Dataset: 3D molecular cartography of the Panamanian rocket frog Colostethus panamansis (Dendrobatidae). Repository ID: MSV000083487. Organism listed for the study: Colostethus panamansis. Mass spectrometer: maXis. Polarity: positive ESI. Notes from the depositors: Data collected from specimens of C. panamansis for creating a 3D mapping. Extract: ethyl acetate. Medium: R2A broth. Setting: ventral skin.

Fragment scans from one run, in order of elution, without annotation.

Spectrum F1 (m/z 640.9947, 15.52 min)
120.0771 (544), 134.0511 (494), 160.0461 (447), 166.0873 (429), 255.1056 (447), 316.1838 (516), 316.6857 (404), 395.2314 (404), 442.6901 (577), 488.2404 (490), 492.7633 (556), 524.6389 (400), 559.2565 (574), 566.7805 (415), 583.2590 (397), 602.0181 (999), 607.2520 (538), 626.2631 (595)

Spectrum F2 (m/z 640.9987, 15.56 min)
96.0470 (419), 152.0527 (311), 324.9757 (321), 416.0849 (318), 428.7012 (360), 437.8604 (321), 439.2212 (350), 461.1237 (345), 481.7240 (340), 492.2776 (313), 496.1170 (318), 505.4262 (316), 534.2880 (313), 560.2293 (340), 602.0179 (999), 631.4485 (375), 631.7767 (375), 641.0076 (607)

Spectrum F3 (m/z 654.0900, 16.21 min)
97.0274 (118), 136.0603 (508), 137.0640 (53), 152.0541 (999), 203.0988 (54), 279.0903 (59), 279.1404 (59), 376.6674 (61), 394.1684 (73), 445.8962 (54), 495.2368 (56), 506.5657 (60), 506.8914 (72), 544.4935 (66), 572.0290 (72), 575.2718 (61), 604.5393 (57), 622.0290 (101)

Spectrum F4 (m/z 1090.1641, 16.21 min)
152.0558 (429), 243.0308 (51), 364.0656 (999), 365.0653 (120), 386.0407 (71), 727.1189 (195)

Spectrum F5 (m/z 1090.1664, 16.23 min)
152.0560 (325), 364.0644 (999), 365.0553 (48), 365.0809 (83), 386.0451 (102), 408.0277 (43), 611.1149 (40), 727.1142 (225), 728.1142 (73)

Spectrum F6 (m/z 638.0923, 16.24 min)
102.0576 (49), 136.0587 (80), 150.0569 (41), 152.0553 (999), 153.0533 (112), 176.9959 (41), 208.0798 (60), 262.0272 (42), 262.0675 (45), 347.1790 (47), 364.0662 (121), 444.5247 (44), 490.0025 (41), 506.1378 (43), 524.0616 (55), 544.5740 (51), 554.4399 (52), 570.1365 (45)

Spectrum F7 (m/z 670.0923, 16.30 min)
112.0516 (58), 136.0624 (67), 152.0551 (999), 162.0952 (65), 166.0598 (56), 168.0660 (77), 175.1221 (63), 264.0800 (56), 484.7283 (53), 494.2032 (80), 520.6438 (59), 524.2306 (66), 540.2422 (54), 543.2439 (60), 612.7516 (65), 615.0529 (75), 622.0311 (415), 623.0350 (118)

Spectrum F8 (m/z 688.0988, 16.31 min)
145.0905 (41), 152.0562 (999), 153.0614 (104), 364.0655 (110), 448.2170 (44)

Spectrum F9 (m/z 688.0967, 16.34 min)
152.0569 (999), 153.0606 (167), 364.0652 (211), 365.0561 (41), 568.7426 (41)

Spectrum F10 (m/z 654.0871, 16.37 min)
95.0208 (68), 109.0533 (63), 127.0407 (58), 136.0623 (589), 152.0565 (999), 227.0652 (70), 229.1622 (60), 306.0507 (77), 313.0458 (62), 348.0597 (59), 438.6647 (64), 446.6945 (65), 473.4667 (62), 523.6519 (66), 527.0540 (63), 589.7614 (75), 622.0343 (86), 651.8223 (62)

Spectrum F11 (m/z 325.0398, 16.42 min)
97.0276 (999), 98.0333 (200), 98.9867 (77), 112.0506 (114), 113.0325 (290), 113.0680 (72), 136.0647 (69), 147.1107 (68), 152.0561 (190), 166.0486 (75), 166.0709 (67), 191.0385 (95), 192.0539 (78), 195.1481 (57), 199.2258 (64), 208.9788 (59), 218.1101 (74), 258.1255 (59)

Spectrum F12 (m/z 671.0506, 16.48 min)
112.0490 (48), 147.0796 (49), 152.0557 (765), 206.0506 (88), 304.0146 (72), 311.1264 (48), 347.0227 (999), 349.0400 (68), 364.0674 (85), 377.1860 (48), 377.8597 (50), 378.9512 (84), 451.8328 (84), 540.0096 (52), 572.5291 (48), 582.7833 (70), 622.0316 (116), 623.0280 (81)

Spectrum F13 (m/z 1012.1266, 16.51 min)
152.0559 (549), 186.0730 (46), 262.1037 (53), 314.0876 (54), 325.0004 (41), 347.0235 (147), 364.0655 (999), 365.0586 (103), 365.0953 (58), 366.0795 (51), 556.9924 (58), 558.0751 (45), 592.2083 (54), 687.0173 (97), 688.1001 (43), 775.2668 (49), 899.1750 (52), 900.7170 (63)

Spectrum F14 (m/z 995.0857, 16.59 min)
152.0564 (141), 347.0249 (999), 348.0273 (88), 614.9818 (52), 670.1233 (42), 671.0547 (109)

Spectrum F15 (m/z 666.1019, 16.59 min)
97.0289 (725), 112.0566 (121), 139.0496 (65), 152.0549 (384), 153.1005 (69), 177.0027 (81), 213.0180 (161), 227.0671 (156), 325.0436 (511), 340.1660 (65), 437.9056 (67), 501.1893 (65), 539.9993 (82), 556.4370 (79), 563.2912 (82), 622.0287 (999), 623.0306 (176), 631.2892 (76)

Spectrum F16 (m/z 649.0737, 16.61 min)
97.0296 (999), 113.0350 (151), 152.0557 (176), 166.0515 (50), 180.1127 (46), 209.0777 (46), 213.0202 (161), 214.0175 (56), 227.0685 (145), 271.0511 (46), 287.1383 (54), 325.0427 (306), 393.9049 (50), 453.2232 (56), 463.7971 (65), 475.7197 (47), 547.8505 (51), 642.9422 (53)

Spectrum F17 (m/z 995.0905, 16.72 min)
136.0611 (73), 152.0570 (451), 270.0836 (56), 301.1497 (57), 307.0523 (71), 347.0267 (999), 348.0271 (151), 348.0633 (87), 349.0696 (97), 369.0177 (79), 420.0716 (67), 488.9698 (69), 557.8998 (68), 636.9066 (73), 671.0621 (95), 672.0488 (92), 878.2368 (68), 888.0261 (56)

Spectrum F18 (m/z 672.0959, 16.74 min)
152.0565 (999), 153.0572 (109), 347.0243 (446), 348.0319 (81), 348.0706 (45)

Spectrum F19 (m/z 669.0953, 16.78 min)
97.0293 (130), 97.0585 (50), 112.0503 (102), 152.0572 (999), 153.0560 (102), 176.9970 (70), 225.0370 (45), 273.0990 (44), 281.1086 (44), 309.0498 (46), 324.0609 (52), 325.0496 (110), 347.0266 (605), 348.0320 (52), 348.0668 (54), 435.0937 (58), 622.0305 (840), 623.0276 (103)

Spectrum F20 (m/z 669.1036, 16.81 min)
97.0290 (108), 112.0504 (262), 120.9614 (45), 136.0604 (80), 152.0566 (999), 153.0589 (102), 213.0141 (59), 325.0407 (50), 327.0465 (40), 342.1781 (41), 347.0179 (239), 554.9197 (46), 555.0041 (62), 602.0203 (44), 622.0346 (511), 623.0404 (161), 633.0246 (40)

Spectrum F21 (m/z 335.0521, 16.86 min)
112.0519 (240), 113.0421 (54), 128.0485 (71), 130.0911 (67), 136.0619 (76), 149.0687 (53), 152.0564 (999), 153.0388 (77), 162.0613 (120), 164.0666 (61), 174.0633 (58), 190.9594 (130), 192.0667 (52), 194.0110 (65), 218.1009 (56), 225.8636 (61), 284.0451 (56), 304.8031 (58)

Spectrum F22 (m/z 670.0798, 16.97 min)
112.0507 (198), 136.0635 (105), 152.0574 (999), 153.0569 (76), 226.1021 (49), 233.0071 (52), 296.0990 (57), 307.0347 (53), 390.0598 (56), 407.9481 (55), 420.0804 (68), 443.8894 (52), 526.2385 (74), 558.0644 (75), 559.0214 (64), 622.0287 (532), 623.0282 (118), 624.0405 (101)

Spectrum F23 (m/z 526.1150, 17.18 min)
97.0309 (45), 110.0317 (42), 152.0552 (999), 153.0564 (76), 164.0591 (49), 164.9936 (49), 176.0577 (86), 190.0712 (45), 194.0689 (121), 213.0170 (129), 278.0898 (45), 296.0953 (79), 314.1088 (135), 315.1039 (56), 343.1725 (46), 410.9822 (78), 426.9315 (45), 432.1784 (57)

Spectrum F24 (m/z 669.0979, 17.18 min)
109.0533 (86), 112.0498 (138), 135.0306 (61), 147.0757 (86), 152.0312 (72), 152.0556 (771), 168.0003 (66), 208.0716 (88), 227.0668 (60), 355.1184 (79), 444.2002 (62), 540.0125 (68), 558.9553 (66), 622.0282 (999), 623.0299 (178), 631.2969 (118), 636.0289 (77), 663.1158 (70)

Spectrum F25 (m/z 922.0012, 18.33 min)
141.1128 (125), 158.1326 (75), 177.1039 (74), 201.1172 (75), 361.1934 (89), 517.2009 (95), 563.0510 (82), 574.9758 (75), 593.2781 (78), 678.2859 (77), 704.6931 (89), 733.5821 (74), 851.7436 (73), 877.6489 (84), 892.0418 (80), 893.7539 (73), 894.6817 (81), 922.0070 (999)

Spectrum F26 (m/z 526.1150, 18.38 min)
97.0304 (71), 135.0187 (68), 148.0605 (76), 152.0581 (999), 153.0532 (145), 201.1225 (68), 204.0340 (76), 213.0139 (337), 231.1943 (70), 235.1087 (72), 270.0961 (75), 290.0765 (106), 296.0934 (83), 297.0149 (108), 314.1098 (94), 327.0652 (343), 393.0980 (82), 444.4966 (72)

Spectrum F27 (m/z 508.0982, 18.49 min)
120.0649 (67), 152.0552 (537), 165.0502 (60), 196.1710 (74), 202.0746 (107), 217.0839 (61), 218.0667 (174), 230.0725 (98), 249.0494 (89), 256.0981 (66), 269.1173 (73), 278.0923 (62), 296.0998 (999), 297.1021 (109), 303.0014 (85), 333.1985 (60), 444.3460 (86), 445.3569 (73)

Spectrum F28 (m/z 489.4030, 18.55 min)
95.0882 (87), 98.0199 (70), 110.1049 (70), 118.0884 (77), 136.0636 (138), 151.0548 (68), 163.1186 (74), 193.0958 (71), 258.0582 (76), 263.1517 (74), 270.0568 (70), 327.1650 (77), 375.1329 (91), 403.1150 (80), 444.3507 (999), 445.3522 (294), 446.3446 (93), 489.4095 (435)

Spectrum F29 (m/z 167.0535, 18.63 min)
100.8637 (109), 109.1047 (204), 113.1105 (164), 124.0822 (150), 125.0722 (152), 133.0100 (294), 134.0111 (221), 134.9923 (125), 138.0946 (122), 138.9864 (120), 139.1198 (193), 151.0227 (999), 153.0242 (134), 154.0568 (128), 164.0699 (120), 167.0517 (284)

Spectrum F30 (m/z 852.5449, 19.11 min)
116.0773 (57), 155.0331 (79), 188.0879 (74), 220.0414 (57), 304.0711 (141), 305.1216 (59), 313.2635 (55), 338.0495 (55), 464.2147 (82), 488.2988 (61), 493.2114 (74), 507.1655 (56), 549.4888 (999), 550.4936 (531), 551.4474 (67), 551.4963 (198), 552.5157 (119), 609.2668 (57)

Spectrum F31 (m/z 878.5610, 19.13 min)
135.1175 (113), 188.0934 (250), 259.1057 (65), 263.2012 (68), 265.2479 (92), 286.0744 (104), 304.0811 (117), 326.0603 (115), 390.0811 (69), 431.1221 (71), 575.4986 (999), 576.5051 (565), 577.5126 (438), 578.5157 (127), 579.5303 (68), 590.5067 (67), 794.5368 (91), 795.5076 (99)

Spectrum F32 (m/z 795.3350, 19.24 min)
167.0367 (50), 239.2395 (42), 267.1864 (44), 287.1413 (70), 299.0847 (47), 309.0644 (42), 311.0179 (43), 376.1921 (40), 401.2071 (60), 579.2905 (42), 659.3290 (51), 678.4444 (51), 681.2655 (43), 705.3499 (133), 749.3357 (50), 793.0390 (42), 793.4104 (42), 795.3418 (999)

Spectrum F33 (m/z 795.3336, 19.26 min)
118.9775 (877), 120.0630 (755), 132.0793 (522), 151.0394 (569), 158.1333 (546), 229.1580 (708), 284.1682 (552), 368.3987 (540), 403.9466 (517), 452.1471 (558), 495.7784 (592), 509.3804 (558), 517.2333 (540), 521.2615 (552), 551.2601 (703), 684.3243 (691), 705.6199 (586), 749.3182 (999)

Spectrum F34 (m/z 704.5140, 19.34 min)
95.0824 (139), 123.1176 (118), 136.0588 (146), 139.0414 (82), 212.0947 (80), 260.1012 (79), 309.1603 (81), 313.2754 (181), 327.2423 (87), 329.2628 (97), 351.1402 (78), 439.2895 (97), 549.4669 (125), 563.5043 (999), 564.4981 (278), 565.4747 (451), 566.4868 (190), 567.4905 (110)

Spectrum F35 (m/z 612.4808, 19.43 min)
95.0897 (81), 97.0312 (83), 109.1088 (67), 114.0567 (86), 132.0658 (382), 209.1889 (258), 210.1911 (132), 266.0695 (66), 273.0878 (68), 299.2683 (80), 322.2371 (966), 323.2362 (91), 340.2491 (999), 341.2499 (98), 358.2589 (306), 369.3409 (80), 592.4698 (70), 609.4614 (129)

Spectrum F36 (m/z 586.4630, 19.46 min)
97.0252 (88), 99.0368 (91), 114.0565 (101), 115.0802 (157), 121.0993 (96), 123.1194 (105), 127.0800 (101), 132.0628 (168), 135.1194 (148), 209.1907 (120), 287.1400 (244), 299.0658 (87), 322.2371 (410), 340.2471 (999), 341.2436 (143), 358.2588 (155), 558.0137 (246), 583.2734 (135)

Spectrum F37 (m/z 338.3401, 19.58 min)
95.0875 (690), 100.0208 (385), 109.0991 (796), 111.0793 (438), 114.0915 (941), 119.0834 (411), 121.0498 (451), 121.0975 (530), 156.1374 (389), 181.0692 (433), 192.1200 (385), 245.1458 (389), 293.1430 (447), 296.3324 (407), 319.1438 (402), 322.1230 (685), 336.3738 (477), 338.3394 (999)

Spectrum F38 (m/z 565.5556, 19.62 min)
166.0540 (88), 166.1033 (89), 211.1450 (83), 228.0712 (90), 229.0639 (132), 244.1363 (83), 245.1150 (91), 281.2938 (112), 282.2775 (999), 283.2854 (291), 309.3254 (123), 310.3122 (947), 311.3096 (290), 327.3372 (246), 479.2530 (86), 522.1892 (139), 532.2657 (85), 563.5888 (96)

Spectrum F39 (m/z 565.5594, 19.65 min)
97.0655 (103), 115.0772 (128), 121.0982 (112), 136.0715 (104), 137.0957 (98), 163.0989 (100), 281.2889 (183), 282.2815 (999), 283.2815 (96), 284.3049 (98), 299.3136 (122), 309.3246 (287), 310.3120 (873), 311.3083 (304), 312.3246 (120), 327.3389 (384), 432.2150 (93), 520.3414 (107)

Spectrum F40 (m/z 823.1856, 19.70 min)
103.0742 (116), 131.0705 (60), 147.1034 (65), 151.0519 (62), 169.0700 (56), 266.1404 (77), 273.1016 (67), 292.1378 (60), 363.1157 (63), 437.2173 (64), 523.4654 (56), 554.0074 (999), 555.0150 (245), 556.0023 (95), 587.5329 (62), 598.0370 (82), 642.0590 (58), 821.3974 (70)

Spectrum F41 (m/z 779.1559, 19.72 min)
95.0853 (69), 103.0738 (208), 107.0858 (81), 132.0650 (155), 165.0221 (86), 167.0639 (87), 202.0562 (85), 256.9855 (67), 275.9881 (75), 277.2120 (78), 286.2642 (71), 301.1984 (89), 377.1748 (67), 471.1277 (69), 543.2040 (73), 551.4684 (67), 554.0040 (999), 555.0170 (125)

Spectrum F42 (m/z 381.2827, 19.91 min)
112.0694 (108), 126.0871 (214), 158.1124 (112), 173.0924 (90), 180.0988 (159), 225.1618 (93), 232.0798 (161), 234.1094 (182), 235.1457 (112), 236.1262 (214), 250.0806 (91), 279.1641 (170), 291.1681 (602), 292.1958 (84), 309.1283 (91), 336.2285 (542), 337.2296 (194), 381.2857 (999)

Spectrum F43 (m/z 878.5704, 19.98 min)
164.0122 (53), 164.1565 (46), 188.0920 (93), 220.0329 (60), 237.2196 (66), 268.0613 (82), 269.0643 (46), 290.0375 (58), 304.0759 (94), 323.1373 (45), 326.0580 (120), 340.2978 (64), 369.2113 (42), 575.5020 (999), 576.5079 (290), 577.5204 (278), 670.4696 (58), 794.5446 (74)

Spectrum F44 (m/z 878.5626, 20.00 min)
113.0952 (47), 134.0605 (51), 188.0904 (57), 190.9899 (79), 213.1414 (44), 220.0353 (89), 221.0413 (54), 265.1041 (53), 283.0492 (47), 286.0897 (51), 326.0576 (136), 327.0668 (77), 338.1250 (46), 549.5120 (46), 575.5019 (999), 576.5134 (292), 577.5228 (204), 794.5229 (85)

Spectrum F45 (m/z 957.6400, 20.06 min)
149.9978 (42), 229.0620 (40), 299.2565 (120), 314.8395 (40), 341.0497 (42), 368.1151 (45), 369.3325 (105), 371.3489 (52), 373.1638 (43), 424.8824 (42), 431.1469 (43), 520.1388 (40), 594.5419 (48), 645.3390 (87), 646.3289 (54), 715.4314 (57), 748.5013 (39), 957.6511 (999)

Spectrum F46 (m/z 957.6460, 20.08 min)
117.0983 (46), 169.1023 (45), 225.0733 (42), 235.0947 (46), 299.2635 (140), 300.2597 (55), 340.9582 (44), 366.1284 (42), 369.3459 (105), 370.3448 (104), 442.9363 (51), 454.9621 (47), 593.5679 (46), 594.5598 (94), 646.3544 (43), 715.4257 (49), 954.0887 (41), 957.6498 (999)

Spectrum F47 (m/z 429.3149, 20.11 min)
125.0679 (36), 128.1096 (29), 130.0483 (24), 130.0957 (35), 137.0693 (48), 158.9630 (58), 175.0277 (41), 176.0612 (41), 207.1810 (34), 226.0287 (28), 236.1226 (28), 298.1642 (60), 324.2158 (27), 359.1314 (26), 371.1582 (50), 427.2537 (39), 427.3005 (162), 429.3177 (999)

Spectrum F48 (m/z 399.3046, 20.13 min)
109.0711 (63), 136.0744 (59), 136.9593 (58), 176.9747 (50), 185.0419 (48), 224.1327 (51), 237.1083 (74), 243.1005 (58), 248.1642 (51), 291.1730 (77), 329.1948 (52), 336.2332 (100), 343.2284 (93), 352.1698 (50), 355.2112 (51), 396.7072 (51), 397.2915 (95), 399.3088 (999)

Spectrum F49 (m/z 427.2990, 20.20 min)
132.9920 (71), 141.1216 (59), 158.9632 (91), 166.0812 (52), 175.0356 (96), 176.0644 (57), 209.1594 (50), 232.0860 (54), 235.0231 (60), 235.0601 (57), 251.1184 (55), 276.1161 (60), 283.2517 (76), 311.1568 (54), 313.0634 (63), 326.0922 (57), 371.1665 (89), 427.3012 (999)

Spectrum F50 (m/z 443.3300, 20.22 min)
131.0056 (32), 164.9929 (71), 165.0926 (30), 168.1096 (29), 177.0760 (40), 189.0540 (44), 207.1449 (29), 245.1125 (28), 251.0254 (32), 271.2013 (39), 272.2018 (31), 298.1618 (47), 302.1504 (35), 309.1714 (30), 331.2822 (32), 387.3331 (32), 441.3123 (76), 443.3322 (999)

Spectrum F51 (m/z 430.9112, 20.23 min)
158.9641 (999), 161.0154 (167), 162.0481 (74), 212.0898 (66), 222.9839 (77), 226.9496 (575), 227.9531 (177), 232.0931 (82), 233.0249 (74), 303.1182 (62), 327.1430 (72), 330.9723 (87), 362.2358 (93), 365.0056 (79), 372.1714 (71), 392.1719 (70), 429.2363 (75), 429.3070 (287)

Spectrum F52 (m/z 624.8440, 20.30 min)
158.9642 (69), 216.9236 (75), 226.9505 (110), 477.9900 (56), 540.0051 (134), 622.0292 (999), 623.0344 (165)

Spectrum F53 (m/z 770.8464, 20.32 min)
158.9634 (140), 226.9506 (999), 294.9377 (69), 362.9253 (259), 430.9086 (132)

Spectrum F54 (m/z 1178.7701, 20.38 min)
158.9628 (189), 226.9496 (999), 242.9237 (101), 362.9242 (483), 430.9149 (946), 431.9237 (149), 435.0826 (70), 498.8963 (405), 566.8864 (595), 624.8484 (66), 634.8818 (434), 660.6788 (76), 702.8642 (490), 703.8527 (73), 770.8542 (322), 771.8561 (68), 838.8245 (374), 906.8179 (143)

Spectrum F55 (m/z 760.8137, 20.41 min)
158.9662 (172), 200.9526 (77), 216.9213 (370), 218.9186 (65), 226.9512 (999), 227.9563 (60), 284.9044 (79), 294.9415 (76), 352.8945 (412), 354.8951 (152), 362.9258 (104), 420.8881 (206), 422.8822 (65), 430.9106 (68), 488.8661 (66), 616.5701 (61), 691.5042 (84)

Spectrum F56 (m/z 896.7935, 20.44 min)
216.9217 (348), 226.9516 (999), 282.9724 (110), 290.0393 (133), 326.0607 (131), 352.8980 (426), 354.8931 (210), 362.9272 (175), 420.8766 (410), 422.8773 (135), 430.9124 (359), 488.8689 (221), 490.8609 (133), 556.8415 (126), 556.8713 (145), 558.0017 (129), 762.4863 (112), 763.4920 (118)

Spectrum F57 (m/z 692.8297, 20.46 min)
114.0934 (55), 117.8927 (52), 158.9624 (279), 164.1527 (50), 167.1457 (50), 200.9520 (87), 216.9209 (497), 218.9200 (124), 226.9501 (999), 284.9088 (92), 351.0772 (58), 352.8951 (229), 352.9597 (52), 354.9008 (52), 448.0321 (50), 549.4852 (204), 551.5105 (213), 690.4345 (50)

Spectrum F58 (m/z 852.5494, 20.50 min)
158.9677 (83), 206.1042 (84), 216.9207 (69), 226.9532 (242), 268.0525 (70), 304.0791 (84), 341.0313 (56), 398.9888 (64), 446.8834 (64), 549.4869 (999), 550.4962 (342), 551.5006 (312), 551.9728 (61), 552.5008 (107), 674.3541 (69), 686.8264 (58), 768.5236 (60), 769.5258 (75)

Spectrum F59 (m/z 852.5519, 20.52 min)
132.0624 (71), 135.1143 (71), 155.1165 (74), 188.0893 (81), 237.2214 (68), 239.2419 (60), 240.2395 (49), 398.7238 (51), 443.7977 (58), 467.1996 (49), 496.2776 (48), 549.4926 (999), 550.4905 (459), 551.5020 (384), 552.5278 (56), 655.8021 (49), 769.5222 (59), 852.5555 (104)

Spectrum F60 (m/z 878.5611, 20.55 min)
118.0868 (50), 173.1309 (49), 188.0894 (108), 220.0345 (55), 286.0648 (56), 304.0685 (50), 338.0344 (50), 384.0951 (56), 402.1871 (51), 504.8782 (49), 549.4960 (54), 575.5023 (999), 576.5031 (309), 577.5204 (178), 578.5249 (53), 698.4300 (52), 794.5601 (49), 842.5612 (59)

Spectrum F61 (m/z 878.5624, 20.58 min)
150.0611 (76), 188.0930 (78), 220.0471 (123), 237.2174 (79), 262.1301 (79), 326.0729 (115), 440.9418 (78), 553.2435 (85), 575.5029 (999), 576.5115 (338), 577.5187 (271), 578.5095 (88), 578.5496 (88), 594.9797 (73), 624.2672 (71), 634.2476 (91), 704.7139 (87), 748.9819 (82)
